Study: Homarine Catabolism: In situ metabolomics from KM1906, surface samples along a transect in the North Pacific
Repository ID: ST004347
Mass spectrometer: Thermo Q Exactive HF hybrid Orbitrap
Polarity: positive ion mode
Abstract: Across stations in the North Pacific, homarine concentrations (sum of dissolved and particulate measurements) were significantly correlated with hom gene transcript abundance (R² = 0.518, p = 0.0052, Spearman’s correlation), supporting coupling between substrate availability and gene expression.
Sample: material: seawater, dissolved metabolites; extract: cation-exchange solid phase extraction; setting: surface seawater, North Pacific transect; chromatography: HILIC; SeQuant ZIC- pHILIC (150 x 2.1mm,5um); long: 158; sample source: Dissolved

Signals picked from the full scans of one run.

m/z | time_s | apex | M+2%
314.147 | 587 | 1.9e4 | -
113.060 | 587 | 1.8e4 | -
356.280 | 587 | 1.5e4 | -
130.134 | 589 | 2.0e4 | -
201.087 | 589 | 1.9e4 | -
300.977 | 589 | 1.9e4 | -
158.986 | 589 | 1.8e4 | -
175.108 | 589 | 1.7e4 | -
251.223 | 589 | 1.6e4 | -
165.068 | 589 | 1.5e4 | -
452.881 | 590 | 2.7e4 | -
299.943 | 590 | 1.9e4 | -
98.061 | 590 | 1.9e4 | -
94.046 | 590 | 1.9e4 | -
158.081 | 590 | 1.7e4 | -
256.059 | 591 | 3.2e4 | -
134.064 | 591 | 1.8e4 | -
304.900 | 591 | 1.7e4 | -
107.967 | 592 | 5.3e4 | -
60.058 | 592 | 4.8e4 | -
188.128 | 592 | 2.3e4 | -
96.033 | 592 | 2.3e4 | -
106.972 | 592 | 1.9e4 | -
114.055 | 592 | 1.8e4 | -
151.112 | 592 | 1.7e4 | -
142.080 | 592 | 1.7e4 | -
170.118 | 592 | 1.6e4 | -
552.872 | 592 | 1.6e4 | -
101.108 | 593 | 4.3e4 | -
227.340 | 593 | 2.1e4 | -
430.025 | 593 | 1.8e4 | -
209.013 | 593 | 1.7e4 | -
298.910 | 593 | 1.5e4 | -
63.027 | 593 | 7.0e4 | -
138.047 | 593 | 5.1e4 | -
178.108 | 593 | 5.1e4 | -
63.064 | 593 | 2.7e4 | -
174.113 | 593 | 2.0e4 | -
140.144 | 593 | 1.8e4 | -
155.107 | 593 | 1.7e4 | -
134.641 | 593 | 1.7e4 | -
153.077 | 593 | 1.6e4 | -
127.087 | 594 | 1.7e4 | -
131.082 | 594 | 1.6e4 | -
369.136 | 594 | 1.5e4 | -
160.133 | 595 | 3.8e4 | -
100.040 | 595 | 3.8e4 | -
273.145 | 595 | 1.8e4 | -
291.069 | 596 | 2.7e4 | -
166.975 | 596 | 2.7e4 | -
290.035 | 596 | 2.0e4 | -
181.123 | 596 | 1.9e4 | -
222.950 | 596 | 1.9e4 | -
360.852 | 596 | 1.9e4 | -
88.022 | 596 | 1.9e4 | -
188.092 | 596 | 1.7e4 | -
202.964 | 596 | 1.6e4 | -
251.985 | 596 | 1.5e4 | -
322.868 | 597 | 1.6e4 | -
271.129 | 598 | 4.1e4 | -
128.107 | 598 | 1.9e4 | -
92.071 | 598 | 1.8e4 | -
296.919 | 598 | 1.7e4 | -
188.103 | 598 | 1.7e4 | -
102.056 | 599 | 2.5e4 | -
223.037 | 599 | 2.3e4 | -
141.984 | 599 | 1.6e4 | -
142.080 | 600 | 2.1e4 | -
97.051 | 600 | 1.8e4 | -
144.102 | 600 | 1.8e4 | -
228.123 | 600 | 1.7e4 | -
148.040 | 600 | 1.7e4 | -
375.888 | 600 | 1.7e4 | -
125.035 | 600 | 1.6e4 | -
229.118 | 600 | 1.6e4 | -
266.101 | 600 | 1.6e4 | -
106.053 | 600 | 1.5e4 | -
96.056 | 601 | 4.0e4 | -
188.027 | 601 | 3.3e4 | -
85.052 | 601 | 2.9e4 | -
148.112 | 601 | 2.3e4 | -
319.001 | 601 | 2.2e4 | -
253.029 | 602 | 5.5e4 | -
188.036 | 602 | 3.7e4 | -
196.061 | 602 | 2.4e4 | -
136.062 | 602 | 2.2e4 | -
469.939 | 602 | 2.2e4 | -
107.061 | 602 | 1.7e4 | -
316.189 | 603 | 3.3e4 | -
193.050 | 603 | 2.7e4 | -
202.934 | 603 | 2.2e4 | -
438.830 | 603 | 1.9e4 | -
157.170 | 603 | 1.8e4 | -
343.155 | 603 | 1.7e4 | -
165.058 | 603 | 1.7e4 | -
84.081 | 603 | 1.7e4 | -
70.041 | 603 | 1.7e4 | -
198.149 | 603 | 1.6e4 | -
159.158 | 603 | 1.6e4 | -
210.930 | 604 | 2.0e4 | -
112.096 | 604 | 1.8e4 | -
73.085 | 604 | 1.7e4 | -
251.223 | 604 | 1.6e4 | -
72.045 | 604 | 1.5e4 | -
106.066 | 605 | 1.8e4 | -
105.034 | 605 | 1.8e4 | -
109.077 | 606 | 2.0e4 | -
107.086 | 606 | 1.8e4 | -
224.113 | 607 | 2.7e4 | -
239.026 | 607 | 2.6e4 | -
375.938 | 607 | 2.1e4 | -
226.036 | 607 | 2.0e4 | -
243.109 | 608 | 2.2e4 | -
95.019 | 608 | 1.9e4 | -
108.045 | 608 | 1.6e4 | -
225.135 | 608 | 1.6e4 | -
113.071 | 609 | 2.2e4 | -
234.134 | 609 | 1.8e4 | -
360.181 | 609 | 1.7e4 | -
130.123 | 609 | 1.7e4 | -
102.034 | 609 | 1.7e4 | -
205.069 | 610 | 4.5e4 | -
257.037 | 610 | 2.2e4 | -
186.186 | 612 | 2.1e4 | -
196.080 | 612 | 2.1e4 | -
169.123 | 612 | 1.8e4 | -
157.097 | 612 | 1.7e4 | -
216.095 | 613 | 3.7e4 | -
304.249 | 613 | 1.8e4 | -
146.093 | 613 | 1.7e4 | -
253.006 | 613 | 1.6e4 | -
381.956 | 613 | 1.5e4 | -
240.108 | 613 | 1.5e4 | -
297.974 | 614 | 2.4e4 | -
154.050 | 615 | 3.9e4 | -
179.064 | 615 | 1.8e4 | -
130.050 | 615 | 1.7e4 | -
291.965 | 615 | 1.7e4 | -
193.134 | 615 | 1.5e4 | -
126.053 | 616 | 3.4e4 | -
151.112 | 616 | 1.7e4 | -
153.091 | 617 | 2.2e4 | -
170.154 | 617 | 1.7e4 | -
329.135 | 618 | 3.1e4 | -
203.103 | 618 | 2.8e4 | -
147.077 | 618 | 2.3e4 | -
315.984 | 619 | 1.9e4 | -
172.097 | 619 | 1.9e4 | -
89.060 | 619 | 1.7e4 | -
159.077 | 622 | 3.6e4 | -
124.041 | 622 | 2.6e4 | -
89.080 | 622 | 2.0e4 | -
164.971 | 622 | 1.5e4 | -
552.872 | 623 | 1.9e4 | -
302.882 | 623 | 1.5e4 | -
475.895 | 624 | 1.7e4 | -
110.061 | 624 | 1.7e4 | -
259.951 | 624 | 1.6e4 | -
162.076 | 624 | 4.6e4 | -
98.061 | 624 | 1.7e4 | -
278.996 | 625 | 2.2e4 | -
130.123 | 625 | 1.5e4 | -
173.129 | 626 | 2.2e4 | -
289.140 | 626 | 1.6e4 | -
284.295 | 626 | 1.6e4 | -
165.068 | 627 | 1.7e4 | -
164.092 | 628 | 7.3e4 | -
296.919 | 628 | 1.8e4 | -
176.128 | 629 | 3.1e4 | -
105.034 | 629 | 1.7e4 | -
198.950 | 631 | 2.4e4 | -
163.937 | 631 | 2.0e4 | -
266.101 | 631 | 1.7e4 | -
422.870 | 632 | 1.8e4 | -
200.092 | 632 | 1.6e4 | -
180.982 | 632 | 1.6e4 | -
174.994 | 633 | 2.0e4 | -
111.040 | 633 | 1.6e4 | -
179.064 | 633 | 1.5e4 | -
304.900 | 633 | 1.5e4 | -
243.207 | 634 | 1.6e4 | -
176.092 | 635 | 7.3e4 | -
129.957 | 635 | 1.7e4 | -
179.038 | 635 | 1.6e4 | -
267.003 | 636 | 2.6e4 | -
245.021 | 636 | 2.5e4 | -
381.298 | 636 | 1.7e4 | -
291.995 | 636 | 1.6e4 | -
318.939 | 636 | 1.5e4 | -
97.017 | 637 | 6.3e4 | -
141.955 | 637 | 4.1e4 | -
128.082 | 637 | 1.5e4 | -
208.935 | 638 | 4.7e4 | -
335.979 | 638 | 4.3e4 | -
230.917 | 638 | 3.5e4 | -
174.088 | 638 | 1.8e4 | -
167.107 | 638 | 1.7e4 | -
211.072 | 638 | 1.6e4 | -
356.881 | 639 | 7.4e4 | -
124.040 | 639 | 2.8e4 | -
